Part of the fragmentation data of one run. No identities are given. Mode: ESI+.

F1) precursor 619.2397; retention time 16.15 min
619.2402:100 617.2161:12 312.1451:7 333.1134:4 278.1191:4 376.1399:3 263.0693:3 616.2405:3 95.0830:3 353.0817:3 109.0895:3 391.1927:3 117.0642:3 333.2046:3 375.0967:3 450.2350:3 600.2887:3 302.2771:3

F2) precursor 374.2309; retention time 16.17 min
374.2296:100 105.0658:27 356.2055:18 107.0848:18 338.2134:13 93.0685:13 357.2267:11 91.0532:10 119.0824:8 321.2293:8 125.0940:7 315.1083:7 121.1021:6 131.0800:6 339.2294:6 132.0398:5 109.0990:5 159.1149:5

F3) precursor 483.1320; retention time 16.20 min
463.1882:100 481.1841:75 105.0677:73 481.3369:72 465.1951:66 411.3081:59 449.1617:59 331.1031:55 91.0431:52 345.1587:51 130.0641:49 468.2469:49 279.1093:48 464.1201:48 278.1027:47 260.0902:46 451.2608:43 293.1308:42

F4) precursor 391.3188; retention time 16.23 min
132.0425:100 150.0541:27 105.0619:24 356.2242:18 133.0462:15 376.1111:10 104.0476:10 109.0960:10 119.0783:9 373.3169:9 357.2145:8 151.0556:8 106.0705:7 120.0419:7 121.0941:6 144.0806:5 123.1058:5 291.2306:5

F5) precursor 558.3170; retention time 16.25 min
417.2357:100 399.2215:19 418.2360:17 96.0743:7 124.0774:7 283.1744:6 120.0841:5 142.0845:5 541.1790:5 284.1657:4 556.2766:4 400.2421:4 419.2271:4 307.1635:4 423.1601:4 406.1257:3 114.0929:3 523.1965:3

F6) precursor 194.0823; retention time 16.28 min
119.0509:100 105.0592:88 91.0482:79 125.0553:50 117.0647:45 136.0712:42 113.0413:40 131.0830:37 106.0570:34 134.0162:33 97.0585:31 118.9770:14

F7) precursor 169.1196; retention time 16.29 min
109.0975:100 107.0843:52 99.0441:47 122.0945:39 115.0711:36 144.9400:5

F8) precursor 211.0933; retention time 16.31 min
115.0530:100 140.0488:36 169.0762:15 116.0537:14 141.0545:8 168.0678:8 142.0622:7 211.0922:6 139.0527:6 167.0619:4 113.0367:3 193.0770:3 114.0425:3 166.0600:2 117.0545:2 192.0693:2 170.0801:2 143.0651:1

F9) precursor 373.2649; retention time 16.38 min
355.2641:100 373.2699:75 355.1147:61 105.0689:55 356.2570:40 107.0832:37 353.2458:36 301.2188:33 95.0796:27 354.2373:24 371.2510:22 319.2152:21 117.0603:17 357.2528:17 261.1852:16 356.1337:16 265.1853:13 339.2406:13

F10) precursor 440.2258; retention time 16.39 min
280.1452:100 264.0798:78 425.1930:71 404.2055:51 105.0670:47 107.0828:47 120.0430:42 385.2855:38 438.2870:32 290.1064:32 282.0961:30 308.1030:26 326.1252:26 118.0620:26 283.0976:22 108.0786:21 312.1312:21 406.2232:21

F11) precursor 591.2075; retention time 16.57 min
591.2104:100 589.2307:7 355.2575:6 373.2681:5 284.1243:3 344.1323:2 319.1202:2 381.3152:2 454.1761:2 130.0561:2 343.1255:1 97.0696:1 463.3246:1 262.0892:1 363.3031:1 333.0847:1 107.0803:1 104.0476:1

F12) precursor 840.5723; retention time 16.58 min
432.2777:100 431.2721:96 433.2829:46 434.2751:20 435.2614:18 402.2258:11 390.2139:7 445.2257:7 465.1807:7 421.2821:7 489.2904:6 297.1348:6 433.1395:6 479.1629:5 473.2841:5 451.2975:5 381.3158:5 434.1151:5

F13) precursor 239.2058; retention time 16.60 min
105.0693:100 107.0839:95 109.0986:87 95.0819:83 121.0987:42 91.0500:42 123.1141:41 119.0814:30 111.1126:27 135.1121:25 93.0661:25 97.0618:21 133.0969:11 108.0851:10 96.0842:9 120.0881:9 117.0686:7 113.0955:7

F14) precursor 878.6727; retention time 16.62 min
382.3152:100 471.3824:83 863.6481:82 862.6483:81 470.3768:74 381.3131:66 355.2656:58 418.3357:55 400.3287:53 417.3353:39 363.2969:39 364.3019:37 427.3247:33 399.3208:33 374.2714:29 472.3839:29 356.2700:28 426.3200:23

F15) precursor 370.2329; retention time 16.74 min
354.2091:100 105.0673:66 355.2650:54 350.0688:26 351.0678:23 132.0469:19 352.2002:17 368.0797:17 107.0824:17 119.0830:16 322.0840:14 319.2321:13 150.0561:12 109.0630:12 301.2233:11 131.0811:10 121.0981:9 305.0476:9

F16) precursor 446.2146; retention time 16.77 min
311.1455:100 444.2672:55 417.1726:36 300.1479:29 308.1190:27 107.0825:24 326.1547:23 274.1162:23 263.0737:22 293.0967:22 429.1393:22 427.2340:21 281.0869:20 296.1271:20 367.2013:20 103.0475:20 349.0871:19 369.1627:18

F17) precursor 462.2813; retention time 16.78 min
462.2878:100 447.0137:30 460.3148:19 429.3000:16 401.0078:15 443.1423:13 443.2674:12 444.2704:12 445.2848:9 381.1623:8 448.0029:8 303.0652:8 279.1879:7 294.0760:7 355.2457:7 409.1725:6 447.1889:6 342.2110:6

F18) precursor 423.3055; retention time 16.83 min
423.3052:100 421.3038:35 369.2407:9 351.2285:6 355.2601:4 105.0679:4 271.2048:4 387.2538:3 104.0598:3 339.2300:3 370.2413:2 373.2715:2 109.0738:2 353.2461:2 403.2944:2 352.2311:2 388.2401:1 357.2379:1

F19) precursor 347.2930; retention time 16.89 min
105.0682:100 95.0890:88 107.1010:70 313.0927:65 97.0572:58 331.0950:55 284.9779:51 329.1636:51 117.0609:47 109.0788:45 281.2077:45 331.1983:43 300.0178:40 310.2841:39 345.2492:36 93.0634:36 156.0934:35 345.1094:35

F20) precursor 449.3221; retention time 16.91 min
449.3221:100 414.2982:49 447.2985:17 383.1742:17 415.3014:13 332.1274:10 339.2636:7 431.1842:5 107.0825:5 321.2462:5 105.0690:4 432.3084:3 384.1849:3 119.0843:3 416.3091:3 292.1819:2 432.1803:2 91.0515:2

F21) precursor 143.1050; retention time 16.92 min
113.0245:100 63.1890:16 114.0761:7 113.6573:5 116.3434:4 111.9389:4

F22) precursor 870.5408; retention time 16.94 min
449.3253:100 328.1617:94 352.2140:71 355.2107:69 455.3212:68 473.3523:67 307.0709:66 513.1944:64 358.2634:60 446.2872:60 481.1847:59 445.1336:57 451.2810:55 720.4577:55 405.2506:54 631.2504:54 483.3169:51 525.3508:51

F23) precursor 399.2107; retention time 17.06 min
399.2076:100 381.1914:14 381.3045:8 275.1223:8 107.0852:7 105.0698:6 257.1127:4 363.2751:4 98.0895:4 382.2022:4 271.0881:4 345.2703:4 93.0643:4 95.0784:4 143.0829:3 103.0466:3 91.0492:3 121.0991:3

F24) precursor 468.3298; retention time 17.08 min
355.2605:100 373.2736:51 381.3117:29 399.3277:25 356.2654:18 417.3354:18 105.0700:12 374.2724:12 274.0919:8 434.1898:6 466.2687:5 418.3276:5 433.2275:5 382.3138:4 415.2066:4 357.2654:4 95.0774:4 353.2586:4

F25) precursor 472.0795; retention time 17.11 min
472.0803:100 457.1544:14 381.3053:7 425.0801:6 392.1040:6 399.3116:5 417.3348:4 337.1198:3 107.0849:3 305.0889:3 410.0741:2 418.3307:2 119.0862:2 424.0848:2 439.1502:2 382.3115:2 470.3023:2 426.1041:2

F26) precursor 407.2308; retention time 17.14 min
405.1768:100 356.2917:99 105.0616:13 339.2714:12 390.2256:11 357.2969:11 374.3024:11 109.1009:10 132.0472:10 91.0541:8 286.1578:7 120.0494:7 355.2752:6 371.2329:6 107.0785:6 92.0483:5 315.0810:5 304.1808:5

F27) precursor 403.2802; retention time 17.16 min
403.2802:100 349.2366:8 401.2622:7 367.2459:6 105.0676:5 109.0970:3 132.0436:2 121.0986:2 107.0870:2 287.2505:2 91.0485:2 271.0782:2 95.0804:2 333.0881:2 288.0813:2 120.0840:2 387.1238:2 350.2314:2

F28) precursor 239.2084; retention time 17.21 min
105.0688:100 107.0852:100 109.0995:93 95.0805:85 121.0998:50 123.1150:47 119.0844:47 91.0499:42 111.1116:36 135.1143:31 93.0660:30 97.0649:24 139.1091:15 108.0872:14 103.0533:13 106.0729:13 147.1133:10 92.0530:9

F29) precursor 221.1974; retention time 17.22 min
105.0694:100 107.0847:80 91.0480:44 109.0988:40 95.0882:32 119.0857:31 93.0583:23 121.0936:21 120.0584:20 125.0980:15 108.0775:13 115.0535:13 147.1123:12 122.1035:9 128.0598:9 136.1091:8 117.0613:8 97.0581:8

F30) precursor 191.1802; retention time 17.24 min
91.0467:100 119.0452:63 103.0540:54 93.0663:29 157.0799:29 95.0756:26 115.0468:24 135.1158:24 117.0585:21 120.0512:20 92.0480:17 121.0911:4

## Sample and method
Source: Streptomyces
Mass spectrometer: micrOTOF-Q II
Medium: A1 liquid medium
Material: bacterial culture extract
Setting: deep sea
Extract: ethyl acetate
Method: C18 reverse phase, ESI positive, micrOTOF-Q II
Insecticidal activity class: C
Data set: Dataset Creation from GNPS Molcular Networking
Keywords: Marine, Bacteria
Accession: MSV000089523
